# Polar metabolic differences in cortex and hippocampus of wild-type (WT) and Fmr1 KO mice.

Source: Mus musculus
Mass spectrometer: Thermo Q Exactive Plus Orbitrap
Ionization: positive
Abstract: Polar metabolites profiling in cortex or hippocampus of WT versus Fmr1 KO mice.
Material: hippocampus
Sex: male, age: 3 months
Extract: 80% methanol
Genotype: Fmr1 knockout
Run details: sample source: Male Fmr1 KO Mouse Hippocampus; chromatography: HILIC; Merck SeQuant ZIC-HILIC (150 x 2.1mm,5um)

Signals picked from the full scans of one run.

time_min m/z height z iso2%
11.18 986.114 2.3e5 - -
11.18 934.277 1.9e5 2 -
11.18 97.992 1.9e5 - -
11.18 931.109 1.8e5 - -
11.18 883.525 1.5e5 - -
11.18 884.051 1.4e5 - -
11.18 991.292 1.3e5 - -
11.18 936.332 1.3e5 - -
11.18 109.849 1.0e5 - -
11.18 932.443 1.0e5 - -
11.18 103.753 9.6e4 - -
11.18 124.041 8.7e4 - -
11.18 934.552 8.4e4 - -
11.21 840.550 4.2e5 - -
11.21 840.449 3.2e5 - -
11.21 840.649 3.1e5 - -
11.21 989.173 2.7e5 - -
11.21 935.883 2.2e5 - -
11.21 986.877 1.7e5 - -
11.21 986.054 1.6e5 - -
11.21 883.945 1.5e5 - -
11.21 256.030 1.5e5 - -
11.21 984.995 1.4e5 - -
11.21 935.163 1.4e5 - -
11.21 885.157 1.3e5 - -
11.21 627.201 9.5e4 - -
11.21 841.496 8.2e4 - -
11.23 840.600 5.6e5 - -
11.23 989.056 5.3e5 1 -
11.23 989.115 4.4e5 - -
11.23 933.442 4.3e5 - -
11.23 987.880 4.0e5 - -
11.23 932.719 3.9e5 - -
11.23 935.107 3.9e5 1 -
11.23 934.221 3.6e5 1 40
11.23 840.699 2.4e5 - -
11.23 933.052 2.2e5 - -
11.23 840.249 2.0e5 2 -
11.23 883.683 1.9e5 - -
11.23 885.891 1.8e5 - -
